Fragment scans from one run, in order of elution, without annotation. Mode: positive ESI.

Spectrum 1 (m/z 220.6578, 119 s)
| m/z | rel. int. |
|---|---|
| 98.0588 | 6 |
| 101.0237 | 5 |
| 103.0537 | 8 |
| 104.0512 | 5 |
| 105.0683 | 11 |
| 107.0477 | 16 |
| 110.0566 | 8 |
| 115.0533 | 6 |
| 120.0789 | 10 |
| 130.0647 | 6 |
| 133.0747 | 10 |
| 145.0757 | 9 |
| 165.0697 | 11 |
| 189.0702 | 27 |
| 190.0778 | 18 |
| 191.0854 | 100 |
| 192.0902 | 33 |
| 193.0961 | 7 |

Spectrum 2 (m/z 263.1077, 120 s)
| m/z | rel. int. |
|---|---|
| 97.9672 | 100 |
| 102.0540 | 29 |
| 104.0526 | 30 |
| 113.9621 | 22 |
| 115.0528 | 23 |
| 120.0798 | 33 |
| 126.1013 | 25 |
| 128.0596 | 22 |
| 130.0641 | 28 |
| 134.0592 | 25 |
| 152.0696 | 32 |
| 156.0784 | 28 |
| 183.0931 | 63 |
| 191.0851 | 79 |
| 192.0937 | 85 |
| 203.0835 | 24 |
| 220.0891 | 47 |
| 261.1400 | 29 |

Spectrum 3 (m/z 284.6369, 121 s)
| m/z | rel. int. |
|---|---|
| 105.0319 | 5 |
| 115.0541 | 6 |
| 142.0411 | 4 |
| 155.0591 | 5 |
| 190.0786 | 7 |
| 191.0854 | 51 |
| 192.0929 | 87 |
| 193.0970 | 19 |
| 202.0780 | 26 |
| 203.0849 | 31 |
| 204.0921 | 14 |
| 205.1007 | 16 |
| 219.0804 | 7 |
| 220.0885 | 100 |
| 221.0924 | 19 |
| 235.1117 | 7 |

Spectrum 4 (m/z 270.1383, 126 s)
| m/z | rel. int. |
|---|---|
| 107.0595 | 12 |
| 135.0913 | 25 |
| 163.0866 | 100 |
| 164.0901 | 10 |

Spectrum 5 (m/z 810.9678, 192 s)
| m/z | rel. int. |
|---|---|
| 110.0589 | 6 |
| 126.0543 | 18 |
| 128.0699 | 25 |
| 138.0543 | 51 |
| 146.0807 | 9 |
| 168.0656 | 19 |
| 170.0813 | 70 |
| 171.0851 | 6 |
| 186.0765 | 5 |
| 188.0917 | 100 |
| 189.0957 | 10 |
| 200.0554 | 5 |
| 204.0866 | 16 |
| 218.0663 | 23 |
| 405.1504 | 8 |
| 421.1453 | 16 |
| 423.1609 | 5 |
| 608.2297 | 18 |

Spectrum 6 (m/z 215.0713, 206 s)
| m/z | rel. int. |
|---|---|
| 98.0581 | 15 |
| 103.0535 | 9 |
| 112.0870 | 8 |
| 115.0527 | 19 |
| 118.0649 | 9 |
| 120.0421 | 10 |
| 130.0646 | 22 |
| 143.0477 | 9 |
| 145.0990 | 10 |
| 158.0604 | 11 |
| 167.0720 | 16 |
| 168.0800 | 22 |
| 170.0970 | 9 |
| 183.1481 | 17 |
| 189.0708 | 15 |
| 190.0770 | 13 |
| 191.0848 | 100 |
| 192.0925 | 36 |

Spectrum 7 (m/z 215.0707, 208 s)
| m/z | rel. int. |
|---|---|
| 96.0426 | 11 |
| 98.0601 | 26 |
| 103.0536 | 14 |
| 105.0681 | 10 |
| 108.0426 | 10 |
| 114.0904 | 13 |
| 115.0533 | 19 |
| 130.0645 | 27 |
| 144.0796 | 19 |
| 167.0721 | 21 |
| 168.0786 | 18 |
| 169.0450 | 10 |
| 183.1510 | 17 |
| 189.0689 | 26 |
| 190.0784 | 10 |
| 191.0864 | 100 |
| 192.0918 | 26 |
| 211.1441 | 19 |

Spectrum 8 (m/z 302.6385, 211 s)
| m/z | rel. int. |
|---|---|
| 104.0519 | 68 |
| 105.0334 | 38 |
| 105.0687 | 80 |
| 120.0812 | 100 |
| 122.0946 | 43 |
| 126.1002 | 31 |
| 128.1059 | 85 |
| 129.1024 | 51 |
| 130.0511 | 46 |
| 138.0655 | 46 |
| 148.0604 | 84 |
| 148.0753 | 28 |
| 183.1233 | 25 |
| 221.0929 | 31 |
| 228.1247 | 63 |
| 242.1234 | 77 |
| 285.1362 | 34 |
| 301.1234 | 25 |

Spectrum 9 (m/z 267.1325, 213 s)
| m/z | rel. int. |
|---|---|
| 95.0592 | 8 |
| 97.9677 | 13 |
| 98.0597 | 12 |
| 100.0749 | 10 |
| 103.0524 | 9 |
| 105.0692 | 9 |
| 107.0483 | 100 |
| 112.0369 | 10 |
| 113.9631 | 10 |
| 120.0808 | 24 |
| 122.0252 | 11 |
| 126.0999 | 8 |
| 134.0265 | 37 |
| 149.0605 | 10 |
| 191.0834 | 9 |
| 193.0951 | 11 |
| 220.0880 | 10 |
| 267.1320 | 14 |

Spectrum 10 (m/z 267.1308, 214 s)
| m/z | rel. int. |
|---|---|
| 96.0781 | 13 |
| 97.9670 | 23 |
| 98.0584 | 16 |
| 100.0743 | 12 |
| 107.0483 | 100 |
| 110.0707 | 15 |
| 112.0367 | 13 |
| 113.9632 | 13 |
| 120.0798 | 18 |
| 126.1014 | 13 |
| 129.1025 | 16 |
| 134.0269 | 39 |
| 139.0832 | 13 |
| 177.1019 | 11 |
| 191.0837 | 12 |
| 192.0934 | 18 |
| 196.0946 | 19 |
| 267.1309 | 29 |

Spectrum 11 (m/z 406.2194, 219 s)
| m/z | rel. int. |
|---|---|
| 120.0786 | 8 |
| 128.1057 | 13 |
| 134.0252 | 9 |
| 156.0998 | 10 |
| 183.1487 | 7 |
| 199.1071 | 30 |
| 227.1033 | 23 |
| 230.1376 | 7 |
| 323.1964 | 17 |
| 325.2222 | 6 |
| 349.6784 | 100 |
| 350.1804 | 43 |
| 350.6793 | 12 |
| 367.2433 | 11 |
| 371.2167 | 16 |
| 385.2559 | 21 |
| 403.2682 | 7 |
| 406.2200 | 52 |

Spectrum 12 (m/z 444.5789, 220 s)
| m/z | rel. int. |
|---|---|
| 100.0747 | 71 |
| 101.0696 | 38 |
| 106.0641 | 27 |
| 118.0637 | 22 |
| 129.1022 | 41 |
| 133.0602 | 54 |
| 135.0911 | 100 |
| 136.0953 | 14 |
| 143.1169 | 19 |
| 153.0648 | 17 |
| 171.1137 | 14 |
| 183.0770 | 27 |
| 199.1432 | 18 |
| 200.1032 | 35 |
| 201.1038 | 14 |
| 209.0935 | 15 |
| 227.1389 | 40 |
| 246.1242 | 38 |

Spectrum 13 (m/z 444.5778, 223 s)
| m/z | rel. int. |
|---|---|
| 100.0743 | 35 |
| 101.0701 | 16 |
| 133.0598 | 53 |
| 135.0906 | 21 |
| 171.1126 | 19 |
| 199.1435 | 34 |
| 200.1027 | 23 |
| 227.1390 | 100 |
| 228.1416 | 17 |
| 298.1752 | 31 |
| 364.1940 | 14 |
| 396.8824 | 55 |
| 397.2166 | 22 |
| 402.2227 | 23 |
| 432.8994 | 48 |
| 433.2335 | 49 |
| 438.9031 | 48 |
| 439.2371 | 33 |

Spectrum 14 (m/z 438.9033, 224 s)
| m/z | rel. int. |
|---|---|
| 129.1018 | 36 |
| 133.0609 | 39 |
| 150.0589 | 35 |
| 199.1425 | 41 |
| 227.1383 | 62 |
| 267.1324 | 70 |
| 280.1714 | 85 |
| 291.8122 | 39 |
| 294.1621 | 82 |
| 302.1675 | 45 |
| 308.1561 | 100 |
| 320.1653 | 49 |
| 391.8717 | 43 |
| 421.1999 | 44 |
| 432.8998 | 63 |
| 435.1857 | 57 |
| 435.2202 | 61 |
| 436.1716 | 50 |

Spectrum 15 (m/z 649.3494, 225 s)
| m/z | rel. int. |
|---|---|
| 133.0612 | 6 |
| 199.1446 | 6 |
| 227.1388 | 35 |
| 298.1765 | 15 |
| 525.2819 | 5 |
| 574.8113 | 5 |
| 610.3319 | 5 |
| 618.8455 | 19 |
| 619.3409 | 15 |
| 619.8411 | 9 |
| 632.3294 | 8 |
| 632.8263 | 6 |
| 640.8397 | 100 |
| 641.3364 | 98 |
| 641.8380 | 38 |
| 642.3365 | 12 |
| 642.8409 | 6 |
| 649.3510 | 25 |

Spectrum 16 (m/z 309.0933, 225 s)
| m/z | rel. int. |
|---|---|
| 102.0536 | 6 |
| 103.0540 | 4 |
| 104.0517 | 100 |
| 117.0676 | 4 |
| 120.0800 | 5 |
| 125.0697 | 5 |
| 128.0611 | 9 |
| 129.0665 | 5 |
| 129.1027 | 8 |
| 130.0646 | 4 |
| 133.0309 | 84 |
| 134.0313 | 5 |
| 144.0795 | 5 |
| 150.0579 | 41 |
| 160.0754 | 4 |
| 177.0672 | 4 |
| 187.0431 | 4 |
| 309.0933 | 11 |

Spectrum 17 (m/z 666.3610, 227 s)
| m/z | rel. int. |
|---|---|
| 101.0698 | 5 |
| 133.0598 | 8 |
| 199.1442 | 5 |
| 227.1389 | 23 |
| 298.1755 | 11 |
| 635.8530 | 14 |
| 636.3569 | 11 |
| 636.8569 | 8 |
| 649.3348 | 6 |
| 649.8412 | 5 |
| 657.8494 | 100 |
| 658.3504 | 64 |
| 658.8512 | 25 |
| 659.3527 | 8 |
| 666.3627 | 26 |

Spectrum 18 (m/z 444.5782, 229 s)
| m/z | rel. int. |
|---|---|
| 100.0745 | 45 |
| 101.0706 | 15 |
| 133.0602 | 59 |
| 135.0914 | 23 |
| 171.1128 | 14 |
| 199.1441 | 52 |
| 200.1033 | 28 |
| 227.1390 | 100 |
| 228.1419 | 16 |
| 298.1756 | 28 |
| 364.1957 | 19 |
| 396.8824 | 71 |
| 397.2168 | 29 |
| 402.2234 | 15 |
| 432.8991 | 69 |
| 433.2333 | 46 |
| 438.9028 | 61 |
| 439.2365 | 37 |

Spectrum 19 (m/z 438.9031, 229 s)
| m/z | rel. int. |
|---|---|
| 120.0789 | 11 |
| 133.0601 | 15 |
| 143.1166 | 13 |
| 144.0791 | 17 |
| 199.1451 | 18 |
| 227.1384 | 31 |
| 267.1313 | 100 |
| 268.1351 | 18 |
| 294.1629 | 14 |
| 300.1429 | 16 |
| 302.1625 | 22 |
| 308.1557 | 16 |
| 364.1985 | 14 |
| 421.7598 | 24 |
| 422.2614 | 14 |
| 435.1777 | 21 |
| 435.2228 | 32 |
| 436.1856 | 17 |

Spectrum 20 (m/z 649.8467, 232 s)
| m/z | rel. int. |
|---|---|
| 133.0602 | 8 |
| 199.1449 | 5 |
| 227.1395 | 26 |
| 298.1763 | 15 |
| 489.7617 | 4 |
| 574.8132 | 4 |
| 618.8467 | 16 |
| 619.3425 | 16 |
| 619.8429 | 7 |
| 632.3272 | 6 |
| 632.8268 | 5 |
| 640.8395 | 100 |
| 641.3386 | 86 |
| 641.8383 | 39 |
| 642.3396 | 11 |
| 649.8508 | 26 |

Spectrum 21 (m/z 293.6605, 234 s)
| m/z | rel. int. |
|---|---|
| 95.0586 | 21 |
| 104.0518 | 33 |
| 120.0799 | 93 |
| 128.1058 | 29 |
| 134.0264 | 67 |
| 162.0938 | 28 |
| 173.0701 | 31 |
| 193.1329 | 100 |
| 201.0540 | 22 |
| 207.1553 | 18 |
| 219.1360 | 18 |
| 220.0885 | 23 |
| 242.1399 | 21 |
| 258.1343 | 17 |
| 264.1580 | 40 |
| 276.1449 | 30 |
| 278.1606 | 29 |
| 279.1623 | 17 |

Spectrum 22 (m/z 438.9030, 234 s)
| m/z | rel. int. |
|---|---|
| 128.1065 | 42 |
| 136.0753 | 39 |
| 174.1131 | 35 |
| 196.0963 | 32 |
| 227.1363 | 31 |
| 229.1539 | 34 |
| 262.0887 | 29 |
| 262.1220 | 82 |
| 267.1321 | 75 |
| 294.1608 | 100 |
| 302.1738 | 56 |
| 380.2157 | 47 |
| 385.8912 | 48 |
| 401.1891 | 33 |
| 421.7615 | 82 |
| 434.8903 | 57 |
| 435.2292 | 80 |
| 437.1969 | 27 |

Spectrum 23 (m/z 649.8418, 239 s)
| m/z | rel. int. |
|---|---|
| 133.0599 | 8 |
| 199.1441 | 6 |
| 227.1390 | 24 |
| 298.1759 | 15 |
| 528.2653 | 6 |
| 575.3037 | 7 |
| 575.8060 | 4 |
| 619.3358 | 22 |
| 619.8379 | 15 |
| 620.3377 | 6 |
| 632.8198 | 6 |
| 640.8385 | 4 |
| 641.3310 | 100 |
| 641.8328 | 60 |
| 642.3340 | 22 |
| 642.8355 | 6 |
| 649.8450 | 34 |

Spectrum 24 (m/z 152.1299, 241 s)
| m/z | rel. int. |
|---|---|
| 95.0483 | 8 |
| 96.0417 | 5 |
| 97.0755 | 5 |
| 98.0961 | 5 |
| 103.0531 | 34 |
| 105.0419 | 7 |
| 105.0689 | 7 |
| 108.0793 | 8 |
| 120.0433 | 100 |
| 121.0469 | 11 |
| 134.0597 | 11 |
| 137.0469 | 49 |
| 138.0493 | 6 |

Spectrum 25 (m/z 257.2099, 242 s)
| m/z | rel. int. |
|---|---|
| 95.0221 | 11 |
| 102.0108 | 24 |
| 104.0523 | 11 |
| 110.0706 | 13 |
| 114.0365 | 19 |
| 114.0542 | 21 |
| 114.0902 | 100 |
| 115.0511 | 11 |
| 118.0631 | 10 |
| 120.0805 | 10 |
| 130.0658 | 13 |
| 135.0906 | 15 |
| 146.0589 | 27 |
| 156.0802 | 15 |
| 183.0913 | 53 |
| 184.0658 | 10 |
| 189.1370 | 14 |
| 195.0906 | 25 |

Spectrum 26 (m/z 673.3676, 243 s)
| m/z | rel. int. |
|---|---|
| 227.1401 | 8 |
| 241.1542 | 13 |
| 298.1758 | 4 |
| 312.1918 | 8 |
| 598.8298 | 4 |
| 642.8611 | 17 |
| 643.3631 | 13 |
| 643.8660 | 4 |
| 656.3440 | 6 |
| 656.8444 | 5 |
| 664.8563 | 100 |
| 665.3580 | 65 |
| 665.8589 | 27 |
| 666.3610 | 11 |
| 673.3698 | 24 |

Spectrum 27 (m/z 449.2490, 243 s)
| m/z | rel. int. |
|---|---|
| 100.0746 | 61 |
| 133.0597 | 100 |
| 135.0903 | 36 |
| 174.1118 | 31 |
| 199.1437 | 33 |
| 200.1028 | 40 |
| 213.1600 | 43 |
| 227.1392 | 70 |
| 241.1545 | 76 |
| 312.1922 | 24 |
| 401.2195 | 92 |
| 401.8883 | 33 |
| 437.9044 | 64 |
| 438.2386 | 28 |
| 443.9088 | 58 |
| 444.2440 | 24 |
| 445.2350 | 48 |
| 449.2479 | 36 |

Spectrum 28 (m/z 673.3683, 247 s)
| m/z | rel. int. |
|---|---|
| 133.0609 | 4 |
| 227.1395 | 7 |
| 241.1545 | 12 |
| 298.1760 | 5 |
| 312.1915 | 9 |
| 598.8299 | 5 |
| 642.8634 | 16 |
| 643.3604 | 11 |
| 656.3432 | 5 |
| 664.8572 | 100 |
| 665.3582 | 70 |
| 665.8599 | 27 |
| 666.3620 | 10 |
| 673.3698 | 30 |

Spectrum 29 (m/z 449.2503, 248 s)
| m/z | rel. int. |
|---|---|
| 128.1064 | 34 |
| 133.0602 | 71 |
| 174.1129 | 74 |
| 201.1228 | 73 |
| 227.1382 | 37 |
| 241.1547 | 57 |
| 279.1689 | 32 |
| 281.1484 | 37 |
| 333.2208 | 100 |
| 333.7231 | 62 |
| 365.2288 | 75 |
| 365.7301 | 33 |
| 396.8862 | 33 |
| 401.2193 | 46 |
| 434.2408 | 39 |
| 437.9041 | 56 |
| 443.9105 | 38 |
| 447.2764 | 65 |

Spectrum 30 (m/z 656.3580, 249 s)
| m/z | rel. int. |
|---|---|
| 133.0599 | 5 |
| 227.1390 | 12 |
| 241.1544 | 14 |
| 298.1761 | 5 |
| 312.1917 | 8 |
| 581.8184 | 4 |
| 625.8513 | 16 |
| 626.3538 | 16 |
| 626.8511 | 6 |
| 639.3354 | 7 |
| 639.8301 | 7 |
| 647.8464 | 100 |
| 648.3468 | 71 |
| 648.8482 | 28 |
| 649.3489 | 10 |
| 656.3600 | 24 |

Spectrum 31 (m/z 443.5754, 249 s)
| m/z | rel. int. |
|---|---|
| 120.0800 | 14 |
| 128.1065 | 47 |
| 134.0283 | 16 |
| 156.1032 | 21 |
| 201.1236 | 24 |
| 271.1055 | 28 |
| 279.1725 | 16 |
| 287.0188 | 57 |
| 333.2211 | 100 |
| 333.7208 | 44 |
| 352.1530 | 15 |
| 357.1824 | 38 |
| 357.2139 | 15 |
| 405.2021 | 50 |
| 406.2062 | 15 |
| 423.2115 | 26 |
| 441.1836 | 25 |
| 441.2242 | 28 |

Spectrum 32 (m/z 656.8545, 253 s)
| m/z | rel. int. |
|---|---|
| 133.0603 | 11 |
| 200.1039 | 6 |
| 213.1592 | 6 |
| 227.1389 | 14 |
| 241.1544 | 22 |
| 298.1753 | 6 |
| 312.1929 | 8 |
| 582.3145 | 5 |
| 625.8543 | 7 |
| 626.3449 | 18 |
| 626.8439 | 12 |
| 639.8235 | 6 |
| 647.8461 | 39 |
| 648.3412 | 100 |
| 648.8414 | 56 |
| 649.3434 | 17 |
| 649.8439 | 8 |
| 656.8538 | 33 |

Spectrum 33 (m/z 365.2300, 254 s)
| m/z | rel. int. |
|---|---|
| 128.1071 | 10 |
| 132.1016 | 11 |
| 148.0748 | 4 |
| 174.1118 | 10 |
| 194.0803 | 10 |
| 196.0942 | 100 |
| 197.0973 | 5 |
| 272.1898 | 7 |
| 278.2206 | 5 |
| 347.1224 | 4 |
| 365.2303 | 21 |

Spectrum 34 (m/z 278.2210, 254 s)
| m/z | rel. int. |
|---|---|
| 114.0905 | 30 |
| 120.0801 | 24 |
| 142.0863 | 12 |
| 185.1650 | 9 |
| 191.0854 | 7 |
| 192.0928 | 42 |
| 193.0972 | 4 |
| 203.0853 | 12 |
| 204.0919 | 5 |
| 205.1008 | 14 |
| 213.1633 | 8 |
| 220.0882 | 100 |
| 221.0921 | 16 |
| 230.1977 | 17 |
| 235.1121 | 12 |

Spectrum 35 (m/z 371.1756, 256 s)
| m/z | rel. int. |
|---|---|
| 116.0703 | 17 |
| 120.0808 | 27 |
| 129.0538 | 17 |
| 133.0853 | 34 |
| 150.0581 | 29 |
| 170.0797 | 19 |
| 177.1114 | 37 |
| 194.0805 | 18 |
| 196.0943 | 100 |
| 224.1229 | 23 |
| 237.1092 | 18 |
| 310.1828 | 19 |
| 311.1792 | 21 |
| 340.6555 | 16 |
| 353.1797 | 19 |
| 365.2314 | 29 |
| 365.7346 | 16 |
| 368.1809 | 20 |

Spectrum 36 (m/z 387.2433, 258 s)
| m/z | rel. int. |
|---|---|
| 115.0859 | 2 |
| 126.1015 | 3 |
| 149.0237 | 3 |
| 175.0865 | 12 |
| 196.0947 | 7 |
| 197.1286 | 2 |
| 204.0649 | 6 |
| 213.0732 | 7 |
| 221.0917 | 4 |
| 221.1585 | 2 |
| 230.1654 | 4 |
| 243.1602 | 4 |
| 263.2035 | 3 |
| 285.7137 | 2 |
| 286.2057 | 37 |
| 286.7075 | 11 |
| 370.2161 | 3 |
| 387.2431 | 100 |

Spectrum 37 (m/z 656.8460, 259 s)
| m/z | rel. int. |
|---|---|
| 101.0701 | 4 |
| 241.1536 | 12 |
| 312.1906 | 8 |
| 582.3149 | 5 |
| 626.3475 | 19 |
| 626.8436 | 9 |
| 640.3308 | 4 |
| 647.8438 | 28 |
| 648.3412 | 100 |
| 648.8416 | 49 |
| 649.3415 | 24 |
| 649.8411 | 5 |
| 656.8539 | 31 |

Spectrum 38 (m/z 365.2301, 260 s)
| m/z | rel. int. |
|---|---|
| 98.0595 | 15 |
| 104.0499 | 13 |
| 112.0862 | 35 |
| 115.0861 | 15 |
| 120.0799 | 18 |
| 130.0657 | 16 |
| 132.1010 | 13 |
| 136.0754 | 15 |
| 148.0744 | 16 |
| 157.1092 | 16 |
| 159.0923 | 26 |
| 188.0701 | 52 |
| 205.0957 | 14 |
| 214.1428 | 15 |
| 225.1719 | 15 |
| 253.1652 | 14 |
| 272.1897 | 100 |
| 365.2298 | 45 |

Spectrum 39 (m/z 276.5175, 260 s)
| m/z | rel. int. |
|---|---|
| 114.0904 | 34 |
| 120.0807 | 5 |
| 126.1016 | 4 |
| 142.0861 | 20 |
| 159.0913 | 6 |
| 188.0707 | 7 |
| 192.0935 | 11 |
| 203.0857 | 7 |
| 205.1009 | 27 |
| 212.1480 | 5 |
| 213.1613 | 6 |
| 220.0884 | 100 |
| 230.1979 | 6 |
| 235.1121 | 19 |
| 263.1076 | 9 |

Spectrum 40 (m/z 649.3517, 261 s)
| m/z | rel. int. |
|---|---|
| 104.0511 | 24 |
| 120.0808 | 18 |
| 126.0531 | 19 |
| 129.1019 | 78 |
| 136.0751 | 23 |
| 150.0602 | 25 |
| 175.0831 | 20 |
| 226.1551 | 100 |
| 227.1387 | 42 |
| 341.2214 | 35 |
| 387.2479 | 21 |
| 387.7446 | 30 |
| 399.2208 | 23 |
| 475.2000 | 21 |
| 475.6974 | 38 |
| 640.8426 | 58 |
| 641.3360 | 31 |
| 647.3009 | 19 |

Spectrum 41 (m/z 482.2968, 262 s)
| m/z | rel. int. |
|---|---|
| 120.0801 | 100 |
| 146.0602 | 13 |
| 158.0603 | 67 |
| 160.0759 | 85 |
| 166.0856 | 37 |
| 173.0918 | 14 |
| 175.0867 | 26 |
| 186.0555 | 60 |
| 211.1227 | 26 |
| 211.1449 | 13 |
| 253.1189 | 14 |
| 372.2378 | 17 |
| 395.6622 | 12 |
| 398.1813 | 14 |
| 475.1959 | 57 |
| 475.6979 | 32 |
| 476.1974 | 16 |
| 478.2346 | 13 |

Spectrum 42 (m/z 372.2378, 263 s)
| m/z | rel. int. |
|---|---|
| 112.0857 | 2 |
| 126.1020 | 4 |
| 146.0597 | 2 |
| 159.0918 | 6 |
| 188.0706 | 8 |
| 205.0970 | 3 |
| 230.1655 | 3 |
| 239.1862 | 2 |
| 253.1665 | 2 |
| 256.2108 | 2 |
| 279.1979 | 36 |
| 279.6999 | 10 |
| 280.2006 | 2 |
| 284.2080 | 2 |
| 301.2347 | 2 |
| 342.7140 | 2 |
| 363.7253 | 2 |
| 372.2379 | 100 |

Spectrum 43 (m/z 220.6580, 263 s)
| m/z | rel. int. |
|---|---|
| 103.0532 | 29 |
| 105.0692 | 15 |
| 107.0485 | 76 |
| 112.0856 | 8 |
| 114.1021 | 9 |
| 120.0810 | 16 |
| 126.1019 | 7 |
| 131.0482 | 100 |
| 132.0531 | 11 |
| 142.0358 | 7 |
| 148.0752 | 30 |
| 149.0822 | 9 |
| 151.0396 | 7 |
| 177.1379 | 11 |
| 191.0850 | 46 |
| 192.0929 | 25 |
| 193.0961 | 9 |
| 202.1243 | 14 |

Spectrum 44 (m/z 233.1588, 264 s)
| m/z | rel. int. |
|---|---|
| 111.0434 | 23 |
| 112.0858 | 30 |
| 114.0915 | 28 |
| 126.1009 | 39 |
| 130.0643 | 41 |
| 132.0792 | 34 |
| 150.1290 | 34 |
| 158.0860 | 25 |
| 159.0924 | 100 |
| 171.1491 | 27 |
| 173.0432 | 37 |
| 187.0882 | 32 |
| 188.0717 | 35 |
| 188.1516 | 26 |
| 203.0855 | 29 |
| 220.0889 | 26 |
| 220.1446 | 42 |
| 233.1589 | 40 |

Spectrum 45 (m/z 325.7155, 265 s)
| m/z | rel. int. |
|---|---|
| 98.0590 | 17 |
| 104.0518 | 100 |
| 105.0549 | 6 |
| 116.0700 | 29 |
| 129.1015 | 88 |
| 130.1049 | 5 |
| 133.0314 | 28 |
| 146.0626 | 44 |
| 150.0576 | 46 |
| 169.1335 | 44 |
| 174.0583 | 11 |
| 197.1281 | 17 |
| 226.1548 | 94 |
| 227.1598 | 10 |
| 244.1649 | 15 |
| 249.1313 | 24 |
| 269.1739 | 46 |
| 270.1418 | 5 |

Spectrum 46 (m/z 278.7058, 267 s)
| m/z | rel. int. |
|---|---|
| 131.0488 | 5 |
| 191.0855 | 5 |
| 192.0929 | 31 |
| 193.0962 | 6 |
| 203.0849 | 15 |
| 204.0920 | 4 |
| 205.1017 | 16 |
| 220.0885 | 100 |
| 221.0920 | 15 |
| 235.1116 | 12 |

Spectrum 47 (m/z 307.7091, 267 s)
| m/z | rel. int. |
|---|---|
| 104.0518 | 18 |
| 110.0593 | 19 |
| 112.0863 | 19 |
| 120.0798 | 32 |
| 126.1017 | 20 |
| 130.0641 | 17 |
| 131.0486 | 100 |
| 133.0309 | 20 |
| 134.0246 | 19 |
| 146.0609 | 23 |
| 159.0927 | 16 |
| 187.0863 | 19 |
| 188.0698 | 26 |
| 225.1710 | 17 |
| 233.1613 | 15 |
| 301.6726 | 23 |
| 305.1614 | 34 |
| 307.7100 | 37 |

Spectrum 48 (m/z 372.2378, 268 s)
| m/z | rel. int. |
|---|---|
| 112.0860 | 2 |
| 115.0854 | 2 |
| 126.1018 | 5 |
| 159.0917 | 6 |
| 188.0706 | 8 |
| 205.0970 | 3 |
| 223.1569 | 3 |
| 225.1713 | 2 |
| 242.1975 | 2 |
| 256.1954 | 2 |
| 270.1927 | 3 |
| 279.1981 | 34 |
| 279.6992 | 11 |
| 280.2003 | 2 |
| 287.2186 | 2 |
| 342.7142 | 2 |
| 363.7250 | 2 |
| 372.2377 | 100 |

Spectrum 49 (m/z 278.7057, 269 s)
| m/z | rel. int. |
|---|---|
| 131.0481 | 7 |
| 191.0855 | 4 |
| 192.0930 | 32 |
| 193.0962 | 6 |
| 203.0851 | 13 |
| 205.1012 | 16 |
| 220.0883 | 100 |
| 221.0921 | 18 |
| 231.0814 | 4 |
| 235.1116 | 12 |
| 278.7068 | 5 |

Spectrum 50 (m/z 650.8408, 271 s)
| m/z | rel. int. |
|---|---|
| 133.0605 | 9 |
| 200.1030 | 13 |
| 227.1389 | 38 |
| 298.1750 | 34 |
| 346.1618 | 15 |
| 372.2367 | 24 |
| 372.7408 | 16 |
| 439.1433 | 12 |
| 441.2983 | 21 |
| 620.3403 | 10 |
| 620.8293 | 12 |
| 621.3281 | 16 |
| 642.3292 | 80 |
| 642.8259 | 100 |
| 643.3257 | 60 |
| 643.8278 | 17 |
| 644.3334 | 10 |
| 650.8454 | 27 |

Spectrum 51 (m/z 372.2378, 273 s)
| m/z | rel. int. |
|---|---|
| 112.0861 | 4 |
| 159.0918 | 8 |
| 183.1490 | 3 |
| 188.0706 | 8 |
| 205.0971 | 3 |
| 214.1438 | 3 |
| 223.1570 | 3 |
| 225.1711 | 4 |
| 253.1660 | 3 |
| 270.1927 | 3 |
| 271.1855 | 2 |
| 279.1979 | 33 |
| 279.6995 | 9 |
| 342.7135 | 5 |
| 343.2158 | 2 |
| 363.7245 | 6 |
| 364.2263 | 2 |
| 372.2374 | 100 |

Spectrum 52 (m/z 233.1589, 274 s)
| m/z | rel. int. |
|---|---|
| 112.0857 | 35 |
| 115.0858 | 27 |
| 120.0804 | 50 |
| 126.1022 | 17 |
| 130.0637 | 26 |
| 132.0807 | 46 |
| 132.1006 | 18 |
| 157.1073 | 11 |
| 158.0853 | 12 |
| 159.0918 | 100 |
| 160.0948 | 17 |
| 173.0417 | 20 |
| 214.1511 | 16 |
| 225.1697 | 19 |
| 230.0801 | 26 |
| 231.0794 | 16 |
| 231.1696 | 17 |
| 233.1576 | 29 |

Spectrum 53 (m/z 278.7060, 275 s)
| m/z | rel. int. |
|---|---|
| 112.0860 | 11 |
| 114.1020 | 6 |
| 115.0855 | 21 |
| 120.0800 | 45 |
| 121.0828 | 6 |
| 126.1021 | 19 |
| 130.0647 | 6 |
| 192.0934 | 35 |
| 203.0858 | 13 |
| 205.1004 | 17 |
| 220.0882 | 100 |
| 221.0926 | 16 |
| 221.1595 | 14 |
| 235.1116 | 13 |
| 239.1868 | 7 |
| 256.2129 | 10 |
| 263.2029 | 13 |
| 263.7036 | 5 |

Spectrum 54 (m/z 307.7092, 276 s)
| m/z | rel. int. |
|---|---|
| 114.0908 | 100 |
| 115.0868 | 15 |
| 126.1025 | 16 |
| 130.0644 | 37 |
| 142.0859 | 85 |
| 146.0585 | 25 |
| 159.0920 | 29 |
| 171.1490 | 40 |
| 185.1644 | 17 |
| 188.0702 | 35 |
| 188.1756 | 29 |
| 213.1597 | 30 |
| 221.1604 | 19 |
| 237.8314 | 33 |
| 253.1671 | 21 |
| 262.1182 | 16 |
| 263.2027 | 15 |
| 307.7098 | 21 |

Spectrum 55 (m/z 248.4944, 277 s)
| m/z | rel. int. |
|---|---|
| 112.0860 | 35 |
| 115.0858 | 29 |
| 118.0642 | 13 |
| 126.1019 | 42 |
| 130.0644 | 95 |
| 132.0802 | 22 |
| 142.0647 | 12 |
| 144.0803 | 12 |
| 146.0595 | 37 |
| 159.0917 | 68 |
| 170.0600 | 38 |
| 188.0704 | 100 |
| 188.1505 | 39 |
| 221.1597 | 11 |
| 225.1705 | 12 |
| 237.8307 | 63 |
| 238.1649 | 11 |
| 239.1867 | 15 |

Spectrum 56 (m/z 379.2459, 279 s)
| m/z | rel. int. |
|---|---|
| 112.0860 | 2 |
| 115.0858 | 2 |
| 126.1019 | 4 |
| 159.0917 | 6 |
| 188.0706 | 7 |
| 205.0971 | 3 |
| 230.1648 | 4 |
| 239.1866 | 2 |
| 253.1659 | 2 |
| 256.2129 | 2 |
| 284.2081 | 2 |
| 286.2057 | 32 |
| 286.7071 | 9 |
| 287.2083 | 2 |
| 301.2345 | 2 |
| 349.7214 | 2 |
| 370.7324 | 2 |
| 379.2454 | 100 |

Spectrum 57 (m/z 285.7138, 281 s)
| m/z | rel. int. |
|---|---|
| 112.0861 | 29 |
| 114.0542 | 15 |
| 115.0861 | 21 |
| 120.0800 | 25 |
| 126.1017 | 38 |
| 130.0641 | 28 |
| 151.0389 | 17 |
| 159.0908 | 35 |
| 170.0595 | 13 |
| 188.0711 | 31 |
| 188.1501 | 12 |
| 193.0970 | 20 |
| 221.0922 | 47 |
| 237.8306 | 23 |
| 253.1648 | 13 |
| 256.2126 | 22 |
| 263.2019 | 19 |
| 285.7136 | 100 |

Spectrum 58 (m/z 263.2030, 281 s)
| m/z | rel. int. |
|---|---|
| 103.0533 | 31 |
| 112.0866 | 21 |
| 115.0861 | 33 |
| 120.0801 | 69 |
| 126.1021 | 33 |
| 130.0642 | 57 |
| 131.0485 | 100 |
| 131.0688 | 16 |
| 132.0791 | 14 |
| 146.0596 | 54 |
| 159.0913 | 34 |
| 170.0608 | 14 |
| 188.0709 | 44 |
| 188.1503 | 23 |
| 220.0892 | 16 |
| 221.1592 | 15 |
| 256.2144 | 17 |
| 263.2029 | 24 |

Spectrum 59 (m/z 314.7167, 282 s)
| m/z | rel. int. |
|---|---|
| 112.0861 | 17 |
| 114.0903 | 95 |
| 115.0868 | 13 |
| 126.1016 | 29 |
| 130.0640 | 22 |
| 142.0853 | 49 |
| 159.0908 | 19 |
| 185.1651 | 14 |
| 188.0704 | 64 |
| 188.1749 | 14 |
| 205.0978 | 23 |
| 213.1596 | 25 |
| 221.1591 | 14 |
| 237.8306 | 22 |
| 253.1666 | 21 |
| 263.2036 | 16 |
| 286.2058 | 13 |
| 314.7170 | 100 |

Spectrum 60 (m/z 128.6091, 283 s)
| m/z | rel. int. |
|---|---|
| 97.0081 | 16 |
| 103.0531 | 100 |
| 104.0489 | 33 |
| 105.0445 | 37 |
| 106.9888 | 13 |
| 110.0967 | 5 |
| 117.0569 | 36 |
| 126.1028 | 24 |
| 127.0402 | 25 |
| 127.0533 | 46 |
| 127.1039 | 6 |

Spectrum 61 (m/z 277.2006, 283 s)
| m/z | rel. int. |
|---|---|
| 97.0748 | 6 |
| 112.0856 | 19 |
| 114.1015 | 7 |
| 115.0860 | 24 |
| 126.1017 | 19 |
| 151.0391 | 6 |
| 191.0849 | 7 |
| 192.0932 | 42 |
| 202.0773 | 6 |
| 203.0846 | 15 |
| 204.0917 | 6 |
| 205.1008 | 18 |
| 220.0882 | 100 |
| 221.0927 | 12 |
| 221.1593 | 17 |
| 235.1122 | 16 |
| 256.2130 | 11 |
| 263.2037 | 15 |

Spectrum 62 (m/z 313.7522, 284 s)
| m/z | rel. int. |
|---|---|
| 114.0904 | 100 |
| 115.0937 | 6 |
| 142.0857 | 91 |
| 143.0888 | 7 |
| 150.1289 | 6 |
| 171.1492 | 6 |
| 185.1647 | 18 |
| 188.1757 | 24 |
| 196.1335 | 8 |
| 213.1597 | 42 |
| 214.1628 | 5 |
| 220.1678 | 6 |
| 227.1755 | 5 |
| 301.2599 | 9 |
| 313.7517 | 9 |

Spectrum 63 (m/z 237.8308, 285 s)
| m/z | rel. int. |
|---|---|
| 97.0749 | 10 |
| 103.0531 | 12 |
| 105.0688 | 19 |
| 112.0861 | 31 |
| 114.1016 | 8 |
| 115.0854 | 24 |
| 120.0799 | 100 |
| 121.0834 | 10 |
| 122.0950 | 7 |
| 126.1019 | 30 |
| 130.0969 | 7 |
| 154.0966 | 12 |
| 157.1081 | 6 |
| 159.0914 | 15 |
| 166.0864 | 15 |
| 188.1506 | 43 |
| 221.1594 | 18 |
| 225.1707 | 11 |

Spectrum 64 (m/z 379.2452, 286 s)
| m/z | rel. int. |
|---|---|
| 112.0860 | 2 |
| 115.0856 | 1 |
| 126.1017 | 4 |
| 159.0915 | 5 |
| 188.0703 | 6 |
| 205.0972 | 3 |
| 230.1649 | 4 |
| 239.1861 | 2 |
| 253.1657 | 1 |
| 256.2133 | 2 |
| 284.2079 | 2 |
| 286.2059 | 31 |
| 286.7072 | 9 |
| 287.2089 | 2 |
| 301.2344 | 1 |
| 349.7214 | 2 |
| 370.7323 | 2 |
| 379.2454 | 100 |

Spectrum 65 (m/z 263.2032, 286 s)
| m/z | rel. int. |
|---|---|
| 103.0533 | 26 |
| 115.0856 | 8 |
| 120.0801 | 6 |
| 126.1031 | 5 |
| 130.0643 | 12 |
| 131.0484 | 100 |
| 132.0527 | 8 |
| 146.0601 | 8 |
| 183.0918 | 6 |
| 188.0714 | 6 |
| 192.0931 | 5 |
| 203.1546 | 7 |
| 220.0877 | 5 |
| 237.8298 | 5 |
| 249.1607 | 14 |
| 256.2139 | 4 |
| 263.2022 | 5 |

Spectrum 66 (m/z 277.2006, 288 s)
| m/z | rel. int. |
|---|---|
| 112.0853 | 5 |
| 115.0857 | 7 |
| 126.1019 | 5 |
| 191.0854 | 5 |
| 192.0932 | 30 |
| 203.0849 | 15 |
| 204.0919 | 5 |
| 205.1015 | 13 |
| 219.0789 | 4 |
| 220.0883 | 100 |
| 221.0929 | 8 |
| 221.1594 | 5 |
| 235.1119 | 14 |
| 263.2028 | 4 |

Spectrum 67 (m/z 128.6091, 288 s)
| m/z | rel. int. |
|---|---|
| 95.0475 | 22 |
| 97.0054 | 12 |
| 100.9425 | 12 |
| 102.0435 | 26 |
| 103.0538 | 100 |
| 104.0568 | 15 |
| 105.0435 | 83 |
| 105.0689 | 21 |
| 110.9896 | 26 |
| 115.0526 | 8 |
| 126.0455 | 22 |
| 127.0569 | 27 |

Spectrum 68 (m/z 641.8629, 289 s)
| m/z | rel. int. |
|---|---|
| 133.0589 | 7 |
| 199.1449 | 10 |
| 227.1390 | 33 |
| 298.1760 | 26 |
| 299.1768 | 6 |
| 379.2473 | 14 |
| 379.7452 | 6 |
| 426.2333 | 9 |
| 567.8179 | 6 |
| 611.8521 | 18 |
| 612.3537 | 11 |
| 625.3368 | 6 |
| 633.3513 | 38 |
| 633.8454 | 100 |
| 634.3484 | 60 |
| 634.8464 | 28 |
| 635.3505 | 9 |
| 641.8627 | 10 |

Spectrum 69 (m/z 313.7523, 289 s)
| m/z | rel. int. |
|---|---|
| 114.0904 | 92 |
| 115.0937 | 7 |
| 142.0857 | 100 |
| 143.0890 | 8 |
| 150.1290 | 5 |
| 171.1495 | 6 |
| 185.1649 | 23 |
| 188.1758 | 27 |
| 196.1332 | 9 |
| 213.1595 | 51 |
| 214.1629 | 7 |
| 220.1679 | 9 |
| 227.1751 | 7 |
| 301.2595 | 13 |
| 313.7521 | 15 |

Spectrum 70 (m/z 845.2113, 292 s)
| m/z | rel. int. |
|---|---|
| 136.0612 | 78 |
| 137.0638 | 4 |
| 348.0705 | 100 |
| 349.0731 | 13 |
| 410.0266 | 4 |
| 540.0349 | 7 |
| 845.2130 | 5 |

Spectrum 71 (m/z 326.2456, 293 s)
| m/z | rel. int. |
|---|---|
| 100.0748 | 5 |
| 114.0906 | 100 |
| 115.0936 | 6 |
| 118.0676 | 7 |
| 131.1285 | 4 |
| 142.0859 | 33 |
| 171.1493 | 33 |
| 185.1645 | 6 |
| 199.1438 | 6 |
| 213.1649 | 7 |
| 230.1974 | 11 |

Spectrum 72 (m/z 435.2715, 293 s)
| m/z | rel. int. |
|---|---|
| 96.0430 | 20 |
| 112.0858 | 20 |
| 126.0541 | 20 |
| 130.0650 | 30 |
| 136.0618 | 80 |
| 144.0643 | 22 |
| 159.0914 | 52 |
| 185.1036 | 30 |
| 188.0702 | 98 |
| 189.0759 | 20 |
| 205.0978 | 26 |
| 220.0863 | 21 |
| 225.1718 | 38 |
| 253.1653 | 100 |
| 254.1689 | 18 |
| 270.1915 | 39 |
| 271.1836 | 50 |
| 294.1862 | 71 |

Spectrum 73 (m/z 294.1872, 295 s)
| m/z | rel. int. |
|---|---|
| 112.0861 | 23 |
| 115.0856 | 9 |
| 130.0645 | 29 |
| 132.0798 | 9 |
| 146.0593 | 21 |
| 157.1084 | 11 |
| 159.0916 | 41 |
| 170.0598 | 10 |
| 185.1031 | 22 |
| 188.0704 | 73 |
| 205.0969 | 19 |
| 211.1440 | 10 |
| 225.1709 | 30 |
| 253.1657 | 100 |
| 254.1679 | 12 |
| 270.1926 | 34 |
| 271.1834 | 21 |
| 288.2032 | 12 |

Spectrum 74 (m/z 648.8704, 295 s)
| m/z | rel. int. |
|---|---|
| 133.0602 | 5 |
| 227.1387 | 12 |
| 241.1545 | 7 |
| 298.1760 | 6 |
| 574.3334 | 4 |
| 618.3652 | 16 |
| 618.8653 | 12 |
| 619.3690 | 5 |
| 631.8467 | 4 |
| 640.3596 | 100 |
| 640.8616 | 60 |
| 641.3621 | 24 |
| 641.8633 | 7 |
| 648.8731 | 24 |

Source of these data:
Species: Photorhabdus or Xenorhabdus
Mass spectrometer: impact
Preparation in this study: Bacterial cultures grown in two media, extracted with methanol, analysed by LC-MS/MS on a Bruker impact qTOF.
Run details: method: Bruker impact qTOF LC-MS/MS; extract: methanol; material: bacterial culture extract
Project: PhotoXeno Thai screen
Keywords: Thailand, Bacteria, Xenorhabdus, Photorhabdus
